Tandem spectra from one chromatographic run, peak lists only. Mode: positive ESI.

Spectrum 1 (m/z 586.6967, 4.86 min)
464.217,"100.0"
465.224,"86.3"
466.231,"23.2"
133.086,"10.1"
124.080,"9.2"
89.060,"8.3"
421.236,"8.0"
144.078,"4.6"
87.045,"4.2"
117.091,"4.0"
146.092,"3.9"
571.298,"3.7"
177.112,"3.6"
102.067,"3.5"
155.098,"3.5"
254.140,"3.4"
406.214,"3.0"
343.161,"2.6"
467.240,"2.5"
299.138,"2.4"
303.170,"2.3"
80.055,"2.2"
348.207,"2.2"
90.063,"2.2"
301.161,"2.2"
134.086,"1.9"
391.191,"1.9"
226.952,"1.8"
422.242,"1.8"
407.214,"1.8"
73.068,"1.7"
219.121,"1.7"
363.200,"1.7"
166.093,"1.6"
480.798,"1.6"

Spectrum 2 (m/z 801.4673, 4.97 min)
303.169,"100.0"
511.291,"97.3"
512.295,"37.8"
387.217,"25.1"
374.210,"25.1"
499.287,"24.6"
509.276,"22.3"
209.130,"20.4"
304.176,"16.8"
301.155,"16.4"
180.101,"15.8"
676.373,"14.4"
148.111,"12.3"
291.170,"12.1"
497.280,"11.2"
510.275,"9.3"
513.304,"7.5"
375.213,"6.5"
165.137,"6.4"
388.215,"5.7"
674.363,"5.6"
302.155,"4.5"
305.169,"4.5"
387.171,"4.3"
500.283,"4.2"
289.147,"3.5"
498.283,"3.2"
468.248,"3.1"
149.113,"3.1"
677.380,"2.9"
210.128,"2.7"
543.768,"2.6"
599.280,"2.6"
679.002,"2.5"
166.083,"2.4"
356.852,"2.4"

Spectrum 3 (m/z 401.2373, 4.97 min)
180.102,"100.0"
166.085,"61.2"
387.215,"55.2"
303.170,"36.6"
276.147,"30.2"
254.151,"23.6"
148.111,"22.0"
374.205,"20.1"
388.218,"19.0"
181.106,"13.4"
167.090,"11.9"
124.075,"9.1"
314.185,"8.8"
126.092,"8.7"
257.127,"8.5"
232.160,"7.8"
291.169,"7.8"
375.209,"7.4"
329.186,"7.3"
342.192,"6.7"
301.157,"6.2"
121.089,"5.8"
192.099,"5.7"
304.174,"5.6"
267.142,"5.5"
245.137,"5.1"
194.935,"4.5"
123.099,"4.2"
213.138,"3.8"
255.160,"3.8"
120.085,"3.6"
148.074,"3.6"
272.156,"3.3"
136.078,"3.2"
279.156,"3.2"
119.084,"3.1"

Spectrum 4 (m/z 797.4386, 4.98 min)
511.292,"100.0"
303.170,"93.2"
374.206,"40.2"
509.276,"35.2"
512.294,"31.2"
387.215,"29.2"
499.294,"27.5"
301.155,"25.0"
304.172,"23.4"
676.365,"23.2"
180.103,"21.9"
209.131,"20.1"
148.110,"10.4"
497.272,"9.0"
291.169,"8.8"
388.220,"8.5"
677.377,"8.4"
510.288,"7.5"
500.299,"6.9"
375.214,"5.0"
181.104,"4.9"
566.059,"4.0"
386.213,"3.8"
675.364,"3.6"
302.154,"3.3"
509.140,"3.3"
166.088,"3.1"
644.021,"3.0"
385.218,"2.9"
551.195,"2.9"
305.172,"2.8"

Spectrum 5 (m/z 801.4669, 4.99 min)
303.171,"100.0"
511.290,"99.5"
512.294,"35.1"
499.290,"29.9"
387.217,"28.8"
374.207,"25.9"
209.129,"20.1"
304.175,"19.4"
180.102,"18.2"
301.155,"18.1"
509.276,"15.9"
676.377,"14.9"
500.295,"10.8"
148.111,"10.2"
388.222,"8.5"
291.170,"8.1"
677.372,"5.9"
375.209,"5.7"
513.293,"5.0"
166.087,"4.6"
376.215,"3.8"
386.210,"2.9"
305.183,"2.9"
497.275,"2.8"
165.139,"2.7"
511.192,"2.6"
468.248,"2.6"
302.160,"2.4"
678.378,"2.3"
181.106,"2.1"
210.131,"1.9"
501.300,"1.7"
299.138,"1.6"
552.295,"1.6"
510.285,"1.5"
498.276,"1.5"

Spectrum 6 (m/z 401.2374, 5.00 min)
180.101,"100.0"
166.086,"66.4"
387.214,"52.9"
276.146,"40.2"
303.171,"26.3"
374.208,"21.9"
148.112,"16.5"
254.150,"15.1"
388.219,"13.8"
167.091,"13.7"
181.105,"13.1"
124.076,"8.9"
232.152,"6.2"
342.191,"6.1"
82.065,"5.4"
375.205,"5.3"
329.184,"5.1"
257.126,"4.4"
299.171,"4.2"
126.090,"4.0"
227.155,"3.6"
134.092,"3.5"
270.196,"3.4"
200.130,"3.3"
304.171,"3.3"
386.212,"3.2"
267.139,"3.2"
121.088,"3.1"
365.287,"3.0"
258.140,"2.9"
138.088,"2.8"
168.100,"2.7"
343.196,"2.7"
191.115,"2.4"
285.163,"2.4"
84.076,"2.3"

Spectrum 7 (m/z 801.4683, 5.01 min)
303.171,"100.0"
511.292,"94.0"
512.294,"28.7"
499.291,"27.9"
180.103,"21.0"
374.210,"20.0"
304.171,"19.0"
387.216,"15.7"
209.128,"14.2"
676.371,"11.6"
677.376,"9.5"
291.170,"8.3"
148.113,"8.3"
500.301,"6.8"
513.297,"6.7"
388.220,"5.0"
375.217,"4.1"
165.141,"3.3"
593.332,"2.7"
386.208,"2.6"
497.275,"2.1"
192.103,"2.1"
509.281,"1.9"
327.747,"1.6"
501.294,"1.6"
138.098,"1.5"
127.051,"1.3"
302.152,"1.3"
476.515,"1.3"

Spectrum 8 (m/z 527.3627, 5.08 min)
429.386,"100.0"
412.356,"41.5"
430.388,"32.0"
336.120,"7.9"
302.975,"5.2"
413.362,"5.2"
120.080,"4.6"
128.106,"4.2"
429.464,"4.2"
221.046,"3.9"
428.006,"3.8"

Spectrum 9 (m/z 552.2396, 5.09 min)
452.365,"100.0"
493.192,"77.2"
413.237,"74.5"
395.227,"71.5"
511.203,"62.1"
453.368,"40.3"
414.239,"30.3"
431.247,"25.2"
494.198,"23.5"
451.363,"20.0"
512.210,"17.8"
112.089,"12.3"
396.223,"10.9"
429.385,"10.5"
415.234,"10.3"
549.360,"7.6"
301.150,"7.4"
433.256,"7.0"
432.255,"6.7"
430.381,"6.5"
450.272,"6.5"
236.975,"6.1"
95.059,"5.5"
454.367,"5.2"
529.214,"4.8"
513.191,"4.7"
135.115,"4.7"
330.883,"4.6"
377.092,"4.6"
258.962,"4.5"
534.270,"4.3"
429.125,"4.2"
215.178,"4.2"
343.683,"4.0"
452.926,"3.8"
180.101,"3.8"

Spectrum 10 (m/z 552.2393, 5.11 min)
413.236,"100.0"
493.191,"65.7"
395.226,"60.2"
452.362,"55.0"
511.206,"51.8"
431.246,"38.1"
414.241,"30.1"
494.195,"22.7"
396.229,"19.6"
512.204,"15.6"
411.221,"12.6"
393.210,"11.3"
432.245,"10.6"
453.368,"10.4"
513.205,"8.7"
429.236,"7.7"
415.239,"6.8"
433.252,"5.9"
495.197,"5.7"
227.177,"5.7"
99.986,"5.5"
293.106,"5.5"
121.100,"5.4"
159.114,"5.2"
215.183,"5.1"
124.074,"4.8"
107.087,"4.6"
355.260,"4.6"
245.097,"4.5"
424.065,"4.4"
514.263,"4.4"
142.939,"4.2"
320.074,"4.0"
491.184,"3.9"

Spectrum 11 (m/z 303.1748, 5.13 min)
243.149,"100.0"
215.118,"37.0"
229.133,"20.0"
124.075,"18.7"
228.125,"18.4"
213.103,"17.6"
230.141,"14.9"
227.118,"14.2"
148.076,"12.9"
244.152,"12.3"
214.109,"12.2"
215.152,"10.4"
226.123,"10.0"
198.128,"9.9"
187.122,"9.5"
120.080,"8.7"
199.087,"7.8"
200.094,"7.8"
216.122,"7.4"
166.086,"6.8"
201.137,"6.7"
199.135,"6.5"
200.131,"6.1"
180.103,"6.1"
231.146,"6.0"
108.080,"5.6"
106.064,"5.0"
184.111,"4.7"
121.087,"4.4"
185.109,"4.4"
202.121,"4.3"
183.106,"4.3"
211.098,"4.0"
170.095,"3.8"
186.080,"3.8"
201.100,"3.7"

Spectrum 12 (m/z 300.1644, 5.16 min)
243.149,"100.0"
215.118,"28.9"
215.153,"19.5"
227.117,"18.3"
148.078,"17.4"
230.140,"17.4"
124.075,"16.9"
228.126,"16.4"
213.105,"16.2"
226.121,"14.6"
229.132,"14.1"
170.095,"11.0"
174.090,"10.8"
184.110,"10.2"
214.108,"10.2"
166.087,"9.9"
199.135,"9.2"
120.079,"8.6"
199.086,"8.5"
108.082,"8.3"
244.153,"7.6"
187.122,"7.5"
141.068,"7.3"
200.130,"7.0"
186.080,"6.9"
169.064,"6.7"
198.086,"6.1"
183.104,"5.9"
160.111,"5.5"
185.107,"5.4"
245.123,"4.9"
186.119,"4.5"
201.138,"4.5"
138.096,"4.2"
173.102,"4.2"
202.124,"4.1"

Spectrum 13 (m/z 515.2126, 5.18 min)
395.255,"100.0"
142.938,"64.0"
396.261,"23.7"
435.250,"16.1"
417.235,"9.1"
515.209,"7.2"
397.265,"4.6"
415.228,"4.5"
160.948,"3.5"
341.175,"3.0"
269.131,"2.8"
93.072,"2.8"
419.248,"2.7"

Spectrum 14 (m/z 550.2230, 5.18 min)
527.197,"100.0"
447.241,"92.5"
429.231,"41.2"
411.220,"40.7"
509.187,"40.5"
545.208,"37.2"
448.246,"29.7"
528.200,"24.9"
510.198,"13.7"
529.201,"12.5"
546.213,"11.4"
449.252,"8.3"
412.226,"7.4"
511.190,"5.7"
430.243,"3.6"
491.171,"3.4"
465.255,"3.1"
255.160,"2.7"
493.999,"2.7"
432.230,"2.6"
466.255,"2.5"
529.342,"2.5"
416.660,"2.3"
548.203,"2.1"

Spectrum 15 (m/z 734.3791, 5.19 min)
432.207,"100.0"
307.125,"35.6"
433.212,"21.0"
305.111,"15.0"
430.191,"14.8"
308.128,"12.5"
303.171,"9.9"
431.202,"6.5"
434.214,"6.3"
622.035,"5.6"
465.314,"5.2"
663.141,"4.9"
376.177,"4.8"

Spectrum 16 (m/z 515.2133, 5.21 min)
142.938,"100.0"
395.255,"85.0"
396.259,"28.9"
144.935,"6.9"
417.240,"6.5"
414.249,"5.5"
457.187,"4.8"
299.134,"4.3"
162.120,"4.2"
418.234,"4.0"

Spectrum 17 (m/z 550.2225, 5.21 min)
527.199,"100.0"
447.242,"66.1"
509.188,"32.1"
411.222,"32.0"
448.248,"25.7"
429.234,"22.8"
545.212,"17.5"
528.208,"16.4"
529.201,"13.4"
430.236,"10.3"
412.228,"9.9"
510.187,"9.2"
546.212,"6.3"
392.428,"4.1"
532.188,"3.7"
413.235,"3.6"
424.413,"3.5"
511.201,"3.5"
514.187,"3.3"
449.090,"3.3"
195.961,"3.1"
395.228,"3.1"
465.246,"3.1"

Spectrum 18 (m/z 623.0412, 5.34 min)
623.033,"100.0"
540.005,"86.8"
477.990,"33.3"
558.016,"24.3"
393.971,"17.6"
455.986,"13.8"
415.973,"11.9"
475.993,"11.5"
413.978,"10.6"
541.008,"8.9"
331.955,"5.2"
289.944,"5.2"
351.957,"4.4"
395.969,"4.0"
269.937,"3.9"
416.963,"3.5"
290.931,"3.5"

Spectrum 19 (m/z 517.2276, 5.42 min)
142.938,"100.0"
156.075,"18.9"
517.221,"17.8"
514.355,"12.1"
110.070,"7.2"
160.951,"5.8"
433.229,"5.8"
363.323,"5.6"
515.372,"5.5"
387.094,"4.5"

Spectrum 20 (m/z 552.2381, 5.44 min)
413.237,"100.0"
511.204,"99.1"
493.193,"90.2"
395.227,"68.3"
431.246,"41.4"
529.214,"40.3"
494.195,"36.5"
512.209,"27.9"
414.239,"27.4"
396.232,"13.6"
432.249,"12.4"
513.204,"9.0"
495.191,"8.8"
175.150,"8.2"
531.213,"7.0"
449.257,"6.7"
201.164,"6.0"
136.922,"5.9"
163.148,"5.7"
161.132,"5.5"
530.218,"5.4"
121.101,"5.3"
357.284,"5.3"
154.930,"4.2"
254.984,"3.8"
361.062,"3.6"
119.084,"3.4"
135.117,"3.2"
475.182,"3.1"
415.243,"3.1"
95.087,"3.0"
450.263,"3.0"
236.975,"2.9"
147.121,"2.8"
215.178,"2.8"
331.050,"2.8"

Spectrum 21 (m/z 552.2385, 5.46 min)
511.203,"100.0"
413.238,"97.0"
493.193,"79.1"
529.215,"76.6"
395.227,"62.6"
431.246,"42.5"
512.208,"23.8"
530.217,"22.9"
494.196,"20.3"
547.225,"18.6"
414.240,"18.5"
396.228,"17.9"
432.252,"13.5"
513.205,"11.5"
449.256,"9.6"
531.216,"8.1"
495.197,"7.7"
357.277,"7.4"
548.225,"6.2"
415.243,"4.6"
215.179,"4.2"
349.065,"3.6"
399.115,"3.5"
147.119,"3.3"
417.123,"3.3"
163.149,"3.3"
411.226,"3.0"
429.128,"2.7"
363.078,"2.6"
403.113,"2.6"
149.131,"2.6"
119.085,"2.6"
201.166,"2.5"
417.230,"2.5"
269.106,"2.5"
133.100,"2.5"

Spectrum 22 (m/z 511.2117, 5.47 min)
493.192,"100.0"
413.236,"90.2"
395.225,"48.2"
414.235,"29.4"
357.279,"28.5"
494.197,"26.3"
431.248,"20.8"
396.227,"12.5"
495.197,"11.1"
449.255,"10.5"
481.081,"9.5"
397.226,"8.6"
500.754,"7.1"
161.133,"7.0"
358.279,"6.6"
493.337,"6.4"
135.116,"5.6"
215.176,"5.0"
321.142,"4.9"
493.250,"4.8"
363.073,"4.7"
229.195,"4.5"
320.078,"4.4"
432.258,"4.3"
433.249,"4.3"
321.254,"4.0"

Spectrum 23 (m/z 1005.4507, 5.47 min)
631.153,"100.0"
632.153,"25.6"
1005.436,"12.0"
633.150,"9.3"
357.277,"7.1"
637.171,"5.8"
262.891,"5.7"
397.274,"2.5"
358.280,"2.3"
649.158,"1.9"
511.204,"1.7"
635.136,"1.7"
175.147,"1.7"
530.214,"1.6"
1002.433,"1.5"
634.139,"1.4"
531.267,"1.3"
67.056,"1.2"
533.195,"1.2"

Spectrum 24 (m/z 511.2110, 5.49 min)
493.193,"100.0"
511.203,"95.0"
413.237,"55.2"
395.225,"48.9"
431.250,"31.5"
494.192,"24.5"
495.190,"13.7"
357.280,"12.5"
399.114,"11.2"
414.243,"7.6"
396.224,"6.4"
433.245,"5.9"
107.084,"5.6"
81.068,"5.1"
263.197,"4.8"
412.224,"4.7"
319.156,"4.6"
237.109,"4.5"
449.260,"4.5"
415.108,"4.3"
171.118,"4.2"
347.254,"4.1"

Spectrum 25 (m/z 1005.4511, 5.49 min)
631.153,"100.0"
632.157,"31.3"
633.150,"19.6"
357.278,"12.5"
397.273,"6.3"
634.151,"5.8"
637.170,"5.4"
262.886,"5.0"
517.225,"4.2"
635.156,"3.5"
529.232,"2.5"
947.210,"2.4"
638.172,"2.4"
741.074,"2.2"
649.150,"2.1"

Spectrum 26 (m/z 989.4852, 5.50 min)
517.221,"100.0"
887.489,"26.1"
909.507,"24.8"
910.511,"20.4"
535.229,"17.2"
518.224,"16.9"
397.269,"12.3"
616.184,"9.4"
890.482,"9.1"
793.555,"8.5"
519.229,"8.3"
615.170,"8.3"
864.067,"8.2"
888.515,"8.0"
891.504,"7.3"
886.500,"7.2"
885.487,"6.9"
911.518,"6.9"
142.934,"6.4"
531.221,"6.2"
551.202,"5.4"
789.533,"5.0"
499.221,"4.9"
215.183,"4.8"
357.283,"4.8"
561.195,"4.8"
776.583,"4.8"
667.137,"4.6"

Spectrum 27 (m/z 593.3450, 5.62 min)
180.103,"100.0"
303.169,"65.0"
343.168,"33.3"
181.104,"14.1"
344.167,"13.3"
304.170,"11.8"
469.247,"6.6"
468.252,"5.6"
124.074,"4.2"
493.194,"4.2"
345.182,"3.9"
555.262,"3.9"
164.069,"3.5"
123.070,"3.4"
435.054,"3.4"
466.227,"3.4"
365.119,"3.1"

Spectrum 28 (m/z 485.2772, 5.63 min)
162.113,"100.0"
163.117,"12.9"
426.193,"11.7"
278.156,"10.0"
324.164,"7.8"
288.920,"7.6"
110.068,"6.2"
342.166,"6.2"
282.153,"6.0"
105.075,"5.3"
188.896,"5.3"
328.885,"5.2"
418.828,"5.2"
427.191,"5.2"

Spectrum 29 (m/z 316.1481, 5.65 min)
180.100,"100.0"
222.045,"48.2"
204.035,"18.7"
181.105,"16.0"
124.077,"15.6"
240.054,"11.7"
241.057,"11.2"
166.088,"8.1"
303.174,"8.0"
258.062,"7.5"
178.055,"6.5"
196.065,"6.0"
224.062,"5.2"
223.045,"4.4"
192.033,"4.4"
120.081,"4.3"
284.124,"4.3"

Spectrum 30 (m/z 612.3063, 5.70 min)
313.153,"100.0"
325.150,"62.7"
202.083,"59.4"
326.154,"12.5"
281.159,"9.7"
314.154,"8.4"
203.085,"6.2"
303.176,"5.8"
523.426,"5.8"
180.100,"5.7"
190.084,"5.5"
325.912,"5.0"
313.104,"4.8"

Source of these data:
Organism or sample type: Homo sapiens
Acquired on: maXis
Preparation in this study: Fecal extracts analysed by C18 reversed-phase UHPLC coupled to a high-resolution Q-Exactive mass spectrometer.
Clinical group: Crohn's disease
Material: feces
Project: IBD Severity Part 2 Human Samples
Repository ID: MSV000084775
